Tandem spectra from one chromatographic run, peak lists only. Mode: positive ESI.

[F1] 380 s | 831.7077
(90.9782,871) / (119.0554,367) / (125.0007,808) / (128.9537,325) / (141.0279,409) / (158.9721,714) / (184.0737,10000) / (200.9526,1721) / (209.0852,399) / (226.9481,944) / (228.9565,346) / (242.9226,336) / (288.1527,399) / (310.9247,388) / (352.9149,1395) / (378.9149,462) / (397.3035,420) / (419.2107,420) / (424.8983,346) / (468.9801,640) / (472.8956,336) / (483.8708,451) / (551.4983,346) / (626.9000,336) / (628.2511,472) / (654.6485,399) / (661.1476,504) / (666.4863,388) / (666.8606,399) / (766.6549,357) / (777.6060,556) / (778.6053,420) / (814.6937,420) / (816.6705,388) / (828.8219,346) / (829.0486,776)

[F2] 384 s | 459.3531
(90.9666,1124) / (130.9588,562) / (164.9381,884) / (184.8850,1666) / (189.0475,522) / (191.0359,402) / (228.1736,844) / (254.8728,482) / (263.0035,663) / (277.8544,462) / (363.2161,723) / (388.9677,502) / (401.2265,844) / (407.2475,422) / (412.3348,482) / (413.1625,663) / (415.2744,562) / (456.2395,703) / (457.1712,643) / (459.3600,10000)

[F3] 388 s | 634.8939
(90.9777,2996) / (104.1045,1016) / (132.0969,1390) / (155.0773,883) / (158.9621,1604) / (204.0672,1256) / (226.9504,10000) / (230.9858,1177) / (236.1016,1096) / (253.8781,1096) / (279.1585,695) / (295.2368,775) / (296.2545,2327) / (296.8597,963) / (307.0170,883) / (320.8624,1042) / (354.2238,883) / (362.8560,1096) / (362.9205,909) / (363.2488,829) / (368.8977,1150) / (392.2486,963) / (432.8298,1069) / (433.2970,936) / (435.1717,1283) / (465.2495,562) / (506.2805,615) / (564.3993,936) / (587.2400,668) / (593.0098,936) / (614.3875,1256) / (633.3918,641)

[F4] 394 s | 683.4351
(80.9489,1289) / (107.0823,925) / (140.0672,1046) / (158.9650,1509) / (171.0656,925) / (200.9586,584) / (216.9210,949) / (226.9506,851) / (264.2687,827) / (285.0111,632) / (300.8624,560) / (311.2561,949) / (320.8532,608) / (326.9203,1022) / (328.8904,974) / (342.1882,1582) / (345.2361,1289) / (346.2659,1436) / (352.9119,730) / (353.2761,657) / (359.0254,1168) / (360.3162,584) / (378.9120,754) / (380.8907,657) / (382.3253,1216) / (391.9931,1022) / (400.8932,681) / (413.2229,1216) / (481.2119,1071) / (488.9056,632) / (519.2035,851) / (530.1761,608) / (530.8920,851) / (614.8627,1265) / (671.0381,1313) / (683.4272,10000)

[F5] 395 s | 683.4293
(90.9775,862) / (167.0262,679) / (182.8956,940) / (200.9480,652) / (216.9485,601) / (218.9239,1018) / (240.2344,862) / (284.9289,548) / (341.2096,705) / (342.2128,887) / (342.8778,1201) / (346.3101,992) / (346.7861,731) / (346.8611,992) / (347.2180,992) / (360.3284,548) / (429.0826,992) / (430.0038,679) / (446.8935,862) / (456.8359,1018) / (470.1796,914) / (545.3452,966) / (547.2731,1018) / (573.7822,601) / (598.7650,862) / (600.8480,836) / (605.1226,627) / (621.1389,705) / (643.9284,862) / (647.1988,574) / (662.4775,679) / (681.4281,627) / (683.4316,10000)

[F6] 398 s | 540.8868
(90.9788,417) / (128.9501,646) / (200.9524,10000) / (226.8736,1350) / (226.9466,790) / (227.8803,618) / (247.2393,489) / (252.8759,359) / (256.2625,2156) / (257.2591,804) / (273.1084,359) / (274.2766,1092) / (283.2565,977) / (284.2924,517) / (309.1556,474) / (311.2882,374) / (312.2918,618) / (336.9314,790) / (357.0723,359) / (360.3099,546) / (377.0485,345) / (389.7804,302) / (519.0519,704) / (538.5131,546)

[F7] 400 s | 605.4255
(90.9780,966) / (128.9548,787) / (159.9650,831) / (184.8927,831) / (200.9531,8921) / (206.0112,809) / (207.1326,719) / (209.1141,674) / (226.9476,674) / (262.9241,764) / (264.9322,742) / (268.9279,1011) / (295.1151,719) / (316.1537,696) / (322.9348,584) / (336.9312,831) / (343.1331,899) / (346.7881,899) / (353.8264,652) / (401.1957,607) / (418.2426,674) / (422.8164,809) / (469.2935,539) / (487.9412,854) / (504.2627,652) / (544.3257,472) / (588.6932,1124) / (602.3281,764) / (602.5964,629) / (605.4221,10000)

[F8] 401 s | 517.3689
(128.9545,1689) / (184.8811,518) / (224.8777,430) / (225.0433,430) / (264.2704,504) / (284.2694,652) / (293.8682,800) / (299.0633,489) / (304.8506,430) / (308.2108,992) / (312.9798,459) / (332.9128,459) / (339.2885,296) / (413.2494,578) / (514.2120,385) / (514.3771,356) / (515.3581,845) / (515.4602,652) / (517.3710,10000)

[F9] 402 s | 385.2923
(184.8887,2267) / (185.8843,643) / (271.2011,795) / (296.3378,778) / (302.2573,355) / (337.0446,694) / (342.2492,389) / (383.0624,355) / (383.2704,541) / (385.2919,10000)

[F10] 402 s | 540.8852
(158.9678,326) / (181.0808,314) / (184.8876,729) / (185.8934,359) / (200.9513,10000) / (205.2106,337) / (207.9545,281) / (225.0409,427) / (225.8827,460) / (226.8736,292) / (226.9502,606) / (250.8763,583) / (252.8731,427) / (256.2693,1538) / (257.2626,348) / (268.8676,326) / (270.8916,516) / (272.0083,337) / (282.2817,449) / (284.2467,381) / (284.2967,842) / (284.8352,359) / (285.2892,292) / (290.8550,381) / (292.8647,427) / (294.8657,707) / (311.2935,1897) / (312.3006,415) / (320.8589,539) / (337.9400,381) / (362.8517,348) / (382.8008,303) / (407.2872,370) / (438.2107,438) / (485.0800,292) / (523.2610,505)

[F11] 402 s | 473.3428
(90.9704,576) / (132.9859,663) / (134.9955,681) / (158.9622,646) / (184.8867,942) / (200.9498,2861) / (226.9526,681) / (265.1704,593) / (311.2442,558) / (388.2722,576) / (415.2912,733) / (456.4903,611) / (471.3086,541) / (473.3459,10000)

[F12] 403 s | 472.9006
(84.0649,1038) / (109.1012,1106) / (132.9625,812) / (188.1507,700) / (200.9514,10000) / (202.9520,609) / (210.9339,1106) / (213.2364,812) / (246.1640,857) / (248.9096,767) / (295.1503,519) / (302.8620,903) / (336.9266,767) / (336.9871,903) / (337.0698,700) / (457.3117,1084) / (470.4029,1377)

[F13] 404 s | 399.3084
(95.0850,1153) / (123.1201,859) / (125.1309,524) / (141.0650,881) / (184.0798,839) / (184.8892,1216) / (185.0760,755) / (264.2688,566) / (283.2683,566) / (285.2211,734) / (287.1421,901) / (399.3056,10000)

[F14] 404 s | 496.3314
(83.0612,1730) / (90.9769,10000) / (137.1292,669) / (139.0330,457) / (158.9627,7017) / (159.9678,522) / (201.0654,897) / (202.9008,326) / (226.8762,375) / (226.9516,7163) / (230.2500,832) / (252.0726,636) / (252.1399,897) / (283.2624,490) / (286.2018,718) / (303.0837,701) / (316.1145,408) / (382.9639,718) / (437.1249,881) / (437.1941,783) / (447.3520,587) / (454.2830,652) / (494.2321,538) / (496.3308,2448)

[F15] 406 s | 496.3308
(83.0617,1544) / (90.9758,10000) / (103.9811,669) / (156.0110,510) / (158.9646,9346) / (179.0709,605) / (226.9480,2484) / (241.2706,510) / (252.8840,589) / (261.0458,621) / (283.2786,780) / (287.1643,653) / (289.1606,701) / (290.8478,319) / (295.0868,430) / (311.2914,494) / (357.1438,541) / (358.1529,605) / (373.2712,446) / (398.1682,796) / (405.3222,414) / (407.2057,398) / (437.1966,557) / (450.3076,669) / (454.2639,414) / (494.4653,414) / (494.5824,526) / (496.3253,3455)

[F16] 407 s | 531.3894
(90.9748,566) / (91.8905,489) / (120.9903,1406) / (128.9512,872) / (135.0045,551) / (158.9625,703) / (184.8923,1345) / (196.1676,413) / (200.9541,948) / (224.1118,642) / (226.9510,1973) / (227.9513,612) / (255.2267,826) / (256.2602,336) / (264.9226,504) / (266.9163,596) / (283.2628,9556) / (284.2668,1942) / (435.2844,520) / (447.2905,504) / (449.0515,673) / (471.3394,459) / (480.4861,367) / (486.3268,336) / (528.3197,336) / (531.3864,10000)

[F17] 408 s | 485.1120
(80.9506,709) / (90.9755,709) / (128.9515,709) / (158.9642,1279) / (200.2034,709) / (214.1428,709) / (221.1040,964) / (228.2322,1339) / (229.2355,1063) / (231.0830,512) / (239.0192,689) / (246.2330,945) / (254.9788,492) / (255.2237,886) / (256.2551,787) / (283.0155,709) / (283.2740,1083) / (300.0633,649) / (306.1662,1083) / (312.3093,649) / (321.8805,925) / (346.7768,472) / (379.2390,649) / (379.3937,394) / (437.2623,433) / (438.2579,1024) / (443.2865,670) / (485.1152,10000)

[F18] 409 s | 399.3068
(97.1003,602) / (215.0680,460) / (224.0954,655) / (255.1168,655) / (263.8720,673) / (277.0383,761) / (289.1204,779) / (365.1936,496) / (370.1469,443) / (397.3303,425) / (399.3076,10000)

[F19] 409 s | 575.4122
(97.0976,550) / (122.0923,587) / (124.0821,244) / (181.0829,526) / (200.9638,856) / (216.9226,379) / (226.9513,1345) / (232.9752,330) / (233.1478,452) / (235.9049,416) / (280.9936,269) / (300.1235,477) / (302.2155,391) / (304.8555,318) / (310.9260,281) / (375.1496,611) / (415.7775,440) / (437.1758,293) / (438.2188,660) / (440.9940,257) / (441.7740,538) / (461.1725,367) / (462.2960,293) / (471.2166,391) / (513.2266,452) / (515.4440,452) / (532.2350,501) / (554.3731,281) / (557.5273,440) / (573.2968,452) / (573.3831,306) / (573.4745,403) / (575.4146,10000)

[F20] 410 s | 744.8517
(85.1041,707) / (90.9756,1349) / (103.0107,592) / (151.0573,609) / (176.9798,1036) / (178.1251,773) / (182.8935,576) / (184.0722,2385) / (184.8857,609) / (200.9527,10000) / (226.9557,2155) / (245.2271,625) / (264.9300,1069) / (274.1773,921) / (335.1513,641) / (336.9286,6084) / (341.3016,493) / (347.2629,526) / (367.1742,543) / (377.2461,691) / (404.9134,921) / (406.9236,543) / (411.1883,510) / (474.9333,510) / (482.4418,510) / (492.7603,674) / (499.1506,707) / (550.7672,592) / (582.8762,888) / (588.7592,609) / (605.5234,526) / (608.8937,691) / (624.4744,526) / (633.2374,543) / (703.2852,576) / (742.4771,839)

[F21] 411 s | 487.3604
(88.0731,377) / (90.9788,309) / (128.9544,830) / (148.9817,338) / (150.9287,338) / (184.8896,386) / (213.1463,405) / (213.2381,319) / (226.2175,396) / (228.2341,1216) / (229.2356,482) / (253.0549,299) / (256.2679,270) / (261.1049,328) / (284.2690,444) / (310.9306,309) / (337.1976,212) / (374.0276,241) / (399.2525,357) / (429.2260,492) / (454.3671,405) / (467.4355,367) / (468.2954,357) / (469.4027,212) / (472.3173,405) / (473.3554,280) / (484.4003,348) / (484.4635,502) / (485.1064,888) / (485.2951,203) / (485.3353,328) / (485.3716,270) / (487.3611,10000)

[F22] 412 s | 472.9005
(97.0975,583) / (105.0711,777) / (116.9931,793) / (128.9575,405) / (140.9580,583) / (155.1026,696) / (158.9631,372) / (200.9524,10000) / (201.9600,566) / (205.9526,583) / (247.0926,566) / (264.8969,550) / (266.8464,437) / (285.1879,728) / (285.2614,323) / (315.1669,874) / (319.0443,890) / (386.2413,421) / (399.3210,453) / (471.3322,5908)

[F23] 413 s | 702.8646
(90.9766,1700) / (98.9821,305) / (128.9564,257) / (149.0164,285) / (158.9628,2693) / (159.9649,347) / (174.9482,229) / (184.0730,1360) / (184.8880,264) / (226.9515,10000) / (226.9963,271) / (227.9581,611) / (228.9538,382) / (231.0701,215) / (265.2506,222) / (278.8645,271) / (315.1484,236) / (362.9227,1069) / (362.9792,333) / (363.9312,319) / (368.0068,243) / (371.1675,285) / (373.2736,271) / (429.2243,229) / (429.3012,236) / (430.8366,472) / (430.9177,388) / (453.2195,229) / (499.1436,236) / (504.8711,215) / (514.8923,229) / (525.2080,229) / (547.6788,319) / (553.2499,243) / (571.3073,208) / (615.2202,347)

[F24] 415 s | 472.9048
(90.9811,1152) / (130.0870,745) / (132.9927,833) / (184.8872,532) / (200.9517,10000) / (227.9519,461) / (240.2315,1223) / (255.1446,745) / (274.1393,692) / (279.0946,585) / (283.1584,638) / (292.1558,532) / (305.2460,620) / (336.9286,497) / (362.2799,762) / (404.2431,567) / (427.2654,355) / (469.3428,425) / (471.2484,638) / (471.3297,7925)

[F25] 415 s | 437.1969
(83.0591,753) / (122.1051,942) / (123.0409,866) / (123.0787,847) / (123.1185,678) / (147.0041,603) / (151.1516,734) / (153.1553,734) / (161.0983,885) / (184.8867,5894) / (185.8899,1149) / (186.8894,584) / (191.0960,734) / (200.9486,829) / (209.1898,640) / (215.1795,584) / (216.1948,791) / (226.1594,791) / (236.1710,565) / (248.1653,697) / (252.8732,829) / (253.8702,640) / (256.1269,603) / (279.2229,621) / (299.1529,866) / (303.1219,734) / (303.1555,791) / (335.2112,603) / (339.2660,697) / (344.2647,715) / (357.2771,847) / (371.1657,772) / (379.2401,621) / (407.1676,640) / (435.3358,979) / (437.1906,10000)

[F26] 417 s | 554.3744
(90.9808,1156) / (128.9518,873) / (137.0600,778) / (148.0343,967) / (158.9626,826) / (191.0654,708) / (194.0916,1086) / (200.9506,1959) / (218.0815,943) / (221.1236,1557) / (226.9509,3705) / (283.2642,2029) / (286.0498,1274) / (291.0800,1510) / (294.8617,661) / (297.1349,802) / (297.2864,873) / (309.1566,896) / (311.2889,755) / (313.1866,2171) / (314.1803,967) / (316.1794,1062) / (352.8010,778) / (438.2726,778) / (443.2802,873) / (477.2198,802) / (491.3472,943) / (505.2708,1109) / (524.4200,755) / (551.3314,1156) / (551.4041,778) / (551.5914,802) / (551.6301,3609) / (552.6026,920) / (552.8242,708) / (554.3731,10000)

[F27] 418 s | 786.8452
(86.0951,663) / (124.0910,986) / (158.9623,2397) / (174.9522,2245) / (176.0634,1122) / (184.0710,3726) / (184.1060,697) / (200.9534,3333) / (226.9535,2671) / (242.9332,2262) / (265.2688,612) / (294.9337,714) / (310.9282,10000) / (311.9281,1411) / (312.8181,731) / (320.8609,765) / (336.9239,646) / (378.2484,816) / (378.9151,4983) / (379.9175,1786) / (442.8862,663) / (446.9053,1956) / (450.2414,646) / (498.8194,646) / (517.7937,697) / (560.4326,800) / (582.8618,1088) / (629.1602,681) / (668.8615,681) / (678.3464,629) / (688.5933,629) / (690.6798,1071) / (715.4192,714) / (718.9976,782) / (724.5718,850) / (783.6354,646)

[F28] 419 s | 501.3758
(83.0624,274) / (90.9769,10000) / (139.0712,306) / (158.9637,8794) / (161.0224,282) / (182.8985,235) / (184.8895,800) / (186.8970,376) / (200.9509,329) / (217.0652,266) / (226.9503,5962) / (227.8725,165) / (229.2653,188) / (240.2334,1520) / (250.8765,306) / (252.8757,1027) / (253.8714,266) / (269.1384,345) / (286.1308,227) / (286.1835,376) / (292.9057,313) / (299.1165,165) / (301.1866,313) / (303.1281,345) / (366.9082,204) / (430.9084,345) / (435.2260,235) / (437.1911,784) / (437.2741,251) / (441.2926,219) / (453.2660,227) / (458.3747,313) / (499.3715,274) / (501.3718,8003)

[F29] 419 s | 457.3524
(135.1199,632) / (172.1145,276) / (184.8901,1619) / (212.2380,316) / (252.8781,641) / (345.1434,336) / (373.2890,267) / (454.3450,415) / (454.4314,247) / (454.4682,296) / (455.3051,365) / (457.3510,10000)

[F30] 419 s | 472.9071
(90.9655,485) / (90.9784,751) / (135.0029,626) / (140.9649,673) / (147.9830,548) / (158.9620,1205) / (167.9908,626) / (187.0763,563) / (200.9523,10000) / (225.8904,391) / (226.9152,376) / (248.1419,485) / (305.1535,595) / (316.0213,657) / (321.2595,673) / (347.1649,423) / (370.2403,595) / (415.3070,407) / (470.2989,501) / (471.2512,469) / (471.3139,1174)

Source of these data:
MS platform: maXis
Sample: method: polar C18 reverse phase, positive ESI, maXis Q-ToF; extract: methanol; time: 72 h anaerobic incubation; run type: medium control; medium: fecal culture medium with bile salts; strain: Propionibacterium acnes HL043PA2
Dataset: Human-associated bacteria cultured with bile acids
